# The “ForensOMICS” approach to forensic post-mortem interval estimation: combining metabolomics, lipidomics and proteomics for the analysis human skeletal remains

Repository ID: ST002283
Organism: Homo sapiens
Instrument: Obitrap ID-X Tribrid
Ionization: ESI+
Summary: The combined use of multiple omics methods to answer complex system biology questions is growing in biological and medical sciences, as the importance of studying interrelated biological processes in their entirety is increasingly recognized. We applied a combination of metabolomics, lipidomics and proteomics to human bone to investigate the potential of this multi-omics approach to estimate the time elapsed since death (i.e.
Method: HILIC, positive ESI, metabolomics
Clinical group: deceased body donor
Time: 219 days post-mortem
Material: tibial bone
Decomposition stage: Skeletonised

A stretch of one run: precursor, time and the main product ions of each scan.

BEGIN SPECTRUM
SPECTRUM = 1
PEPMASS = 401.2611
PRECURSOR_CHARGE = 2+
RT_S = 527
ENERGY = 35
M/Z	norm. int.
89.059	707
118.016	441
133.085	543
147.332	503
147.341	515
147.350	832
147.360	999
147.368	806
147.376	601
165.953	489
173.458	703
173.465	572
193.248	569
207.124	467
209.542	486
222.916	470
389.783	523
391.910	590
517.452	554
572.296	558
665.789	568
753.978	648
END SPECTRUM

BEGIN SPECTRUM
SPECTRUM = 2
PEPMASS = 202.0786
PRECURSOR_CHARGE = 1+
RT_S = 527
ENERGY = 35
M/Z	norm. int.
88.930	31
100.070	35
102.091	41
113.107	33
113.950	34
142.862	32
202.077	999
END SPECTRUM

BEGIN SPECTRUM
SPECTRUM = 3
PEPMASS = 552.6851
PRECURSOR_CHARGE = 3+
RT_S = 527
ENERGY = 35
M/Z	norm. int.
138.868	60
144.930	66
150.150	63
151.863	66
156.900	75
157.150	66
167.947	75
170.460	68
173.454	232
173.464	999
177.112	141
187.566	89
191.724	79
283.175	111
373.909	82
391.931	96
590.565	90
772.256	92
894.669	92
955.290	91
1567.889	113
END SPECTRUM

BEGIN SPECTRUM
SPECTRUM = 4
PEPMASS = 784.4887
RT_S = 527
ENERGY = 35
M/Z	norm. int.
89.059	601
94.886	314
133.085	999
164.156	529
185.801	572
537.180	818
537.226	674
558.912	761
560.271	752
643.898	781
673.893	695
END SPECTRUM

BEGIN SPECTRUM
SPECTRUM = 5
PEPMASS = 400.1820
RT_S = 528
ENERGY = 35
M/Z	norm. int.
70.065	999
85.945	340
138.967	413
153.866	404
158.992	345
163.898	290
221.860	344
236.034	347
337.148	340
366.313	379
END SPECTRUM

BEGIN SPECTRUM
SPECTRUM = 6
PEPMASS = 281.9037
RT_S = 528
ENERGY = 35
M/Z	norm. int.
78.937	361
82.002	338
82.073	368
83.093	317
84.901	318
90.976	999
108.875	324
142.175	300
END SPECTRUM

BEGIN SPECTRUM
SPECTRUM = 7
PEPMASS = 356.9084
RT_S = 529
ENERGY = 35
M/Z	norm. int.
90.976	431
115.841	388
126.012	348
171.070	329
220.934	999
296.293	716
END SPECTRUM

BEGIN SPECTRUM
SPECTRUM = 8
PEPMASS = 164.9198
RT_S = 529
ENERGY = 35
M/Z	norm. int.
53.076	591
56.758	679
59.589	659
61.488	697
70.268	619
70.683	619
71.057	574
78.217	791
94.231	617
100.246	691
164.920	999
END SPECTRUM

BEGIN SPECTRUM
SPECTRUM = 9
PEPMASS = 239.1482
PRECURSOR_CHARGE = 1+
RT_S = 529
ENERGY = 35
M/Z	norm. int.
58.065	190
64.860	162
104.720	183
112.489	203
115.252	183
127.991	164
140.544	143
153.178	161
173.460	999
181.299	152
219.446	165
END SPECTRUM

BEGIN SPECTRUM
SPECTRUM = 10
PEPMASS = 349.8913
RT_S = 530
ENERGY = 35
M/Z	norm. int.
81.035	194
87.876	189
90.976	999
151.096	282
169.119	223
177.087	207
205.222	191
281.904	272
END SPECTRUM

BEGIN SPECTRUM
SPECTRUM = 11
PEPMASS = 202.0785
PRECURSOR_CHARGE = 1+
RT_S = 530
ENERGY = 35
M/Z	norm. int.
53.963	28
112.900	28
161.881	30
202.077	999
END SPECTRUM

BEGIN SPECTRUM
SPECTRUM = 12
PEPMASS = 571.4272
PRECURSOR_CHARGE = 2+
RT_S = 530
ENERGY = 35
M/Z	norm. int.
120.798	284
133.086	995
147.341	388
147.351	829
147.360	999
147.370	683
147.379	696
147.388	439
168.908	435
173.458	714
173.465	574
180.160	404
184.145	442
189.971	490
238.302	453
271.747	475
285.456	447
290.576	474
348.400	509
823.874	574
1143.218	573
END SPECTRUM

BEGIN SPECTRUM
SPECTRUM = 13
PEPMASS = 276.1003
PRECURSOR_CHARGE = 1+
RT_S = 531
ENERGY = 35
M/Z	norm. int.
55.999	101
77.907	86
134.853	83
141.001	85
143.007	348
144.015	93
162.027	100
200.085	156
202.080	999
202.090	155
246.069	169
260.721	114
END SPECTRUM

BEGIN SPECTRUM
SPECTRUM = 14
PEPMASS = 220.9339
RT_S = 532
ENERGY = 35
M/Z	norm. int.
84.014	381
90.976	999
184.140	401
204.903	426
END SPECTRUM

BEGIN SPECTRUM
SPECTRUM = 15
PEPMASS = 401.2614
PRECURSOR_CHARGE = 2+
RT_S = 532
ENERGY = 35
M/Z	norm. int.
89.059	239
106.880	130
109.989	122
114.671	167
122.243	159
124.395	158
140.017	181
146.539	183
152.950	160
173.457	999
173.467	427
244.929	197
326.428	205
421.456	233
438.480	220
439.916	217
503.592	250
608.001	236
618.707	226
656.198	250
693.164	221
END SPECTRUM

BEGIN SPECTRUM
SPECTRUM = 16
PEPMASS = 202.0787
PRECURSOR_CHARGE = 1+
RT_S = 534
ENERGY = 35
M/Z	norm. int.
55.997	34
66.096	26
92.910	27
137.159	29
202.077	999
END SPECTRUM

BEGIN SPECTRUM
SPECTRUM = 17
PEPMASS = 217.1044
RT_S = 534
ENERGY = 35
M/Z	norm. int.
80.947	999
90.976	199
202.178	78
217.104	544
END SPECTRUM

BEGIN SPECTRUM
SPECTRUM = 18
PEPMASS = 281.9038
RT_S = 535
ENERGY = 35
M/Z	norm. int.
90.976	999
121.991	167
131.953	170
150.077	438
208.095	170
END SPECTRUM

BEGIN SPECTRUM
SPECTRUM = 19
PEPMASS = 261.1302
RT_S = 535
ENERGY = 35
M/Z	norm. int.
144.831	95
163.002	112
211.891	98
244.844	90
261.130	999
END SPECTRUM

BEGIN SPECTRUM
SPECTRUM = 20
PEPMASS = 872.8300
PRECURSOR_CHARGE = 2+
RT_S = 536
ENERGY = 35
M/Z	norm. int.
158.963	217
173.458	296
173.467	82
226.951	999
294.938	72
347.513	24
351.556	26
362.926	361
430.913	374
431.917	33
483.925	25
498.900	162
566.887	129
577.398	25
634.875	104
660.844	23
678.521	25
702.862	137
770.849	126
838.835	131
906.823	78
1549.547	25
END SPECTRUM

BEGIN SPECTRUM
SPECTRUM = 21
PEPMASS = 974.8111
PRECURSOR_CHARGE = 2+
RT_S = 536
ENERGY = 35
M/Z	norm. int.
158.963	221
173.457	56
173.466	44
226.951	999
294.938	48
362.899	14
362.925	407
430.913	559
498.899	247
566.886	292
634.873	169
702.860	132
770.847	69
838.833	48
906.819	43
974.805	20
1042.797	14
1110.783	16
END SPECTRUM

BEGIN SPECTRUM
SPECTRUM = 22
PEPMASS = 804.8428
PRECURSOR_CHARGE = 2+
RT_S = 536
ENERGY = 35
M/Z	norm. int.
158.963	288
159.966	23
173.463	376
225.586	22
226.951	999
228.915	23
234.065	24
262.257	26
294.938	56
331.320	27
362.926	323
430.913	405
430.942	36
431.914	32
498.900	120
566.887	162
634.875	91
676.503	24
702.861	148
717.711	26
770.850	116
838.836	73
END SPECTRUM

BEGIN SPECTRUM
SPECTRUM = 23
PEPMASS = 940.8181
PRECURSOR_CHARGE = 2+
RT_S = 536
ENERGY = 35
M/Z	norm. int.
158.963	218
173.459	37
226.951	999
227.954	29
294.938	45
362.926	416
363.928	31
430.881	39
430.913	494
430.946	29
498.900	151
566.887	144
634.875	102
702.862	160
714.987	29
770.849	154
838.836	154
906.825	115
907.825	39
974.809	91
1042.791	36
1828.678	27
END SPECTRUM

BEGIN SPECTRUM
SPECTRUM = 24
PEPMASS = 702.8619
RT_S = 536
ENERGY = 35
M/Z	norm. int.
90.976	439
158.963	431
226.951	999
294.938	73
362.925	425
430.912	189
498.899	10
END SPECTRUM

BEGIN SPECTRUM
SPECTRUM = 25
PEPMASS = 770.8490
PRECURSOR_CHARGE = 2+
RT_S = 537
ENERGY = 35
M/Z	norm. int.
158.963	262
173.457	34
226.951	999
294.938	46
362.925	397
430.913	508
498.899	112
566.885	64
634.872	22
702.862	13
770.848	16
END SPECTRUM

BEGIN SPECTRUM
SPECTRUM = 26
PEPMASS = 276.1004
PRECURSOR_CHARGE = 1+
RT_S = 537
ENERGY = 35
M/Z	norm. int.
64.891	287
81.978	269
141.011	392
200.084	999
210.231	320
258.830	314
END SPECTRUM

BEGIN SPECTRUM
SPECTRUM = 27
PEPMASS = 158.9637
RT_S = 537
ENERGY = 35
M/Z	norm. int.
50.113	14
60.759	13
62.981	18
66.768	14
81.466	18
90.976	999
92.794	18
101.263	14
148.785	15
156.059	13
END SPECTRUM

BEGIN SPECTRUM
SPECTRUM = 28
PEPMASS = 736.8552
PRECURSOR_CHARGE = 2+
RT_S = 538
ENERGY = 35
M/Z	norm. int.
147.355	46
147.364	74
147.372	50
158.963	375
173.458	70
173.466	42
200.749	38
226.951	999
227.954	42
290.934	43
294.938	58
362.926	329
430.913	391
445.274	39
469.527	37
498.901	115
566.888	164
634.874	128
702.863	156
770.849	71
787.620	37
1450.819	48
END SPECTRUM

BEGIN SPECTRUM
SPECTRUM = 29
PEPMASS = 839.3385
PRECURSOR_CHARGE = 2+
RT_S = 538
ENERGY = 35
M/Z	norm. int.
158.963	256
173.451	16
173.463	70
226.951	999
227.954	41
294.938	68
362.899	15
362.925	340
363.929	24
430.913	531
430.947	17
431.915	38
498.899	183
499.902	19
566.886	125
567.890	18
634.873	61
702.860	43
770.848	30
END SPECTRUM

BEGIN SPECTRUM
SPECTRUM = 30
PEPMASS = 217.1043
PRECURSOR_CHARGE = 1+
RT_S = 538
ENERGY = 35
M/Z	norm. int.
80.947	384
90.976	97
111.043	58
217.104	999
END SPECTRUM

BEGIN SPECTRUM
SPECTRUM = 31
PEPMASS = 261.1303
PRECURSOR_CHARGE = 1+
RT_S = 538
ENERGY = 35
M/Z	norm. int.
62.761	68
65.722	67
72.445	74
88.179	58
93.525	70
97.979	70
103.931	61
173.457	95
173.464	107
232.490	73
232.627	65
261.130	999
END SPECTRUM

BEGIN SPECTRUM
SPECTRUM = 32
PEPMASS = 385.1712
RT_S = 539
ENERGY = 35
M/Z	norm. int.
70.065	999
133.177	302
189.087	420
211.107	272
237.980	249
254.955	245
258.808	247
286.139	690
306.800	251
324.325	799
332.698	295
370.028	255
END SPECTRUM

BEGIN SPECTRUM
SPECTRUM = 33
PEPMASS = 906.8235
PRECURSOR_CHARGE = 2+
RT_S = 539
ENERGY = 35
M/Z	norm. int.
158.963	232
226.951	999
294.938	69
362.925	406
430.913	509
498.899	268
566.886	221
634.873	100
702.860	82
770.847	49
838.833	43
906.818	22
974.807	13
END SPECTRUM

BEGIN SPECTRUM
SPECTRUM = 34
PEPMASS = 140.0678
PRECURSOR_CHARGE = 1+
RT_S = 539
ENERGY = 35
M/Z	norm. int.
74.096	536
84.018	232
140.068	999
END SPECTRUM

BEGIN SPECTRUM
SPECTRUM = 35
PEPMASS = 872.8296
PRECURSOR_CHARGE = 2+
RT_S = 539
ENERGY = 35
M/Z	norm. int.
158.963	278
173.458	270
173.468	71
180.016	22
226.951	999
227.954	30
228.017	22
280.710	23
294.938	54
326.031	22
362.926	379
430.913	439
498.900	138
513.424	22
566.887	121
634.874	112
702.863	149
770.848	125
838.834	105
906.824	92
974.808	25
1504.902	28
END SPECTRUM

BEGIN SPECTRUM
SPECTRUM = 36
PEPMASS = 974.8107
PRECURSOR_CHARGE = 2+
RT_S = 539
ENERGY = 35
M/Z	norm. int.
158.963	250
173.457	77
173.466	52
226.951	999
294.938	72
362.925	380
416.346	10
430.913	601
498.858	12
498.899	275
566.886	342
634.873	178
702.860	150
770.847	64
838.833	66
906.818	43
974.809	40
1042.792	34
1110.774	10
1178.760	12
1917.030	13
END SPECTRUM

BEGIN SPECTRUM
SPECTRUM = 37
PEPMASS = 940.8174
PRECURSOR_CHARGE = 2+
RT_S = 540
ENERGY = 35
M/Z	norm. int.
158.963	254
173.457	208
173.467	83
226.951	999
248.896	31
294.938	37
362.926	372
430.913	426
498.900	176
566.887	139
634.876	97
702.862	149
733.563	26
770.849	160
771.851	27
838.837	119
906.819	86
974.810	76
987.954	26
1042.800	67
1110.778	31
1373.540	28
END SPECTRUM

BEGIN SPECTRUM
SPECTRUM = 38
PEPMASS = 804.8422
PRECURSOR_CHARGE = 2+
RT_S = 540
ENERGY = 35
M/Z	norm. int.
147.342	33
147.351	38
147.360	71
147.369	55
147.377	38
158.963	220
173.460	54
176.744	30
194.907	29
226.951	999
271.553	29
294.938	68
362.926	410
430.913	375
457.737	32
498.901	134
566.887	189
634.878	92
702.863	97
770.849	98
838.835	50
1063.432	30
END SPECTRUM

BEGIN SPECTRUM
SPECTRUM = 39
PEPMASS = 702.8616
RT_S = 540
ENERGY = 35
M/Z	norm. int.
90.976	392
158.963	424
226.951	999
294.938	59
362.925	388
430.881	13
430.913	177
498.900	14
END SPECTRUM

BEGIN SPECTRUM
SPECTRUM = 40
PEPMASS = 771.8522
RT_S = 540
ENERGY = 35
M/Z	norm. int.
89.059	44
90.976	269
93.010	35
104.937	44
114.007	45
127.129	46
144.056	50
158.963	367
159.093	56
159.967	86
170.111	59
174.982	52
226.951	999
227.954	286
268.242	68
362.925	285
362.961	73
363.929	258
430.913	227
431.916	186
497.376	66
642.380	72
END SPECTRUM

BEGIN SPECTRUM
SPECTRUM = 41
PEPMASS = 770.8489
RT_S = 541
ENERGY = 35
M/Z	norm. int.
90.976	245
158.963	390
166.848	10
226.951	999
294.938	67
298.176	12
362.900	25
362.925	507
430.913	483
485.051	11
498.900	61
509.476	12
566.888	22
571.245	12
770.849	14
END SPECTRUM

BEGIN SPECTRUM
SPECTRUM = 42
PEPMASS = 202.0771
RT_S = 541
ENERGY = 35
M/Z	norm. int.
84.080	33
108.060	36
108.847	32
127.929	41
146.952	35
202.077	999
END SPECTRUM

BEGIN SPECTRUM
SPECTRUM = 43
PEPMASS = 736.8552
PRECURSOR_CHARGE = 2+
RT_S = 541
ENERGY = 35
M/Z	norm. int.
126.199	76
129.936	76
130.321	78
158.963	272
168.262	102
173.462	794
174.045	90
218.182	114
226.951	999
292.383	99
362.925	280
411.401	110
430.913	365
511.446	106
566.890	155
901.848	130
END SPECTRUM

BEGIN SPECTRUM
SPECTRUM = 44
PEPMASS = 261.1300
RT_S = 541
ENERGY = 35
M/Z	norm. int.
55.221	116
55.417	112
55.716	100
65.018	86
78.659	108
84.438	111
116.463	91
117.525	103
131.689	98
167.785	103
173.463	500
234.816	118
261.130	999
END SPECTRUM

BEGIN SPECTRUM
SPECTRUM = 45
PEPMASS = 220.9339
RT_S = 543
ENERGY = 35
M/Z	norm. int.
61.220	161
89.595	165
90.976	431
109.811	154
121.927	164
126.248	168
173.461	999
END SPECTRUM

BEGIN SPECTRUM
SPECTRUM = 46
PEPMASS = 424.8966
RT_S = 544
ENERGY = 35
M/Z	norm. int.
85.924	245
90.976	571
102.033	250
115.075	305
220.934	999
231.052	262
239.148	238
288.921	604
317.239	256
375.170	260
END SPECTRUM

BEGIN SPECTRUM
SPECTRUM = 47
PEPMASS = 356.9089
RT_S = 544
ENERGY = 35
M/Z	norm. int.
69.017	242
90.976	999
124.026	260
156.971	244
220.934	911
262.254	240
296.294	363
END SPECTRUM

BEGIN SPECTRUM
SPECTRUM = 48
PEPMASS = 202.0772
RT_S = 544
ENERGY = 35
M/Z	norm. int.
80.006	30
106.958	29
132.028	33
139.076	26
202.077	999
END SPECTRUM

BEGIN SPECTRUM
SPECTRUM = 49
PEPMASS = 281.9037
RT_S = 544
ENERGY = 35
M/Z	norm. int.
72.896	181
87.112	160
90.976	999
127.008	198
174.096	167
247.283	176
END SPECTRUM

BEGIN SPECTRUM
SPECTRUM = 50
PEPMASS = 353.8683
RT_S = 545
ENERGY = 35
M/Z	norm. int.
87.044	794
101.127	623
103.075	799
139.851	841
147.125	641
188.829	753
258.894	999
323.751	728
325.871	859
327.371	650
END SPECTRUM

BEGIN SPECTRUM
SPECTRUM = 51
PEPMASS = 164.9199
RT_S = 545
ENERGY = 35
M/Z	norm. int.
53.962	952
89.010	965
123.999	997
146.179	999
END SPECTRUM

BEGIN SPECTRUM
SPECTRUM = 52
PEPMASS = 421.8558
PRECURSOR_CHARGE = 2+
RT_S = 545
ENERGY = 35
M/Z	norm. int.
100.030	200
101.086	220
109.113	257
134.546	260
134.923	314
140.353	288
147.338	359
147.348	492
147.357	599
147.366	528
147.375	420
154.911	281
173.463	466
175.751	369
193.735	317
243.105	410
258.894	439
325.873	999
387.037	368
449.180	381
672.208	380
777.744	399
END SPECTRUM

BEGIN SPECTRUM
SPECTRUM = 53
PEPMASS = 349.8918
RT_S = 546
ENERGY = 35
M/Z	norm. int.
90.976	999
134.905	151
152.857	156
END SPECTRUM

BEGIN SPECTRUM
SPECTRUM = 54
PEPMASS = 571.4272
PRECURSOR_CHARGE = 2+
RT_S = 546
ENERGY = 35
M/Z	norm. int.
114.539	194
117.332	197
133.085	471
150.493	231
173.463	999
238.779	307
354.987	343
417.698	336
495.240	297
1077.265	323
END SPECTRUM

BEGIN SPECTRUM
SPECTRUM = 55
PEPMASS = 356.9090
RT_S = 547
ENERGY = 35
M/Z	norm. int.
90.976	999
220.934	936
288.101	320
288.921	449
296.293	565
301.369	308
END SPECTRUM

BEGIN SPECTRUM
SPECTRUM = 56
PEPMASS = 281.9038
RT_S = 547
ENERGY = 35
M/Z	norm. int.
90.976	742
91.832	170
106.948	202
150.988	215
168.492	205
173.460	999
END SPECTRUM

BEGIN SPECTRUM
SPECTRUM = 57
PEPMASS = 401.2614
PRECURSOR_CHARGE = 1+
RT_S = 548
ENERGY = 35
M/Z	norm. int.
69.042	692
89.059	743
132.065	999
158.063	739
177.207	738
285.013	668
285.949	715
302.373	736
END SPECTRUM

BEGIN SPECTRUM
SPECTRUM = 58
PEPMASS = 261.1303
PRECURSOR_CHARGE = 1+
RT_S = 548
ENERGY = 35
M/Z	norm. int.
130.969	252
170.872	231
186.858	216
202.158	199
259.262	204
261.130	999
END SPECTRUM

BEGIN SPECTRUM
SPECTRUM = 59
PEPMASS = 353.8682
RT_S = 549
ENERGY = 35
M/Z	norm. int.
87.044	579
102.040	329
128.923	372
160.034	547
252.742	361
258.893	999
315.995	417
325.978	335
333.813	336
338.344	376
END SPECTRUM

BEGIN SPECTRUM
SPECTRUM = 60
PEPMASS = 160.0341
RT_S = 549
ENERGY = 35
M/Z	norm. int.
72.080	889
73.107	676
100.870	716
110.952	677
142.894	679
160.034	999
END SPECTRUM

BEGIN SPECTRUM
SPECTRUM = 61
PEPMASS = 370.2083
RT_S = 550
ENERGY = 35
M/Z	norm. int.
64.906	295
121.064	999
165.090	404
227.127	999
274.265	313
310.382	296
332.270	285
END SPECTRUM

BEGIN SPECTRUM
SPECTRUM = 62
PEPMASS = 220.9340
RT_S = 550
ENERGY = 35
M/Z	norm. int.
87.044	328
90.976	999
100.119	292
162.112	344
162.210	292
163.116	592
182.785	325
END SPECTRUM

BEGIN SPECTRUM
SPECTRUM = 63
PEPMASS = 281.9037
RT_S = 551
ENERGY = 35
M/Z	norm. int.
57.045	313
81.032	314
90.976	999
196.789	303
END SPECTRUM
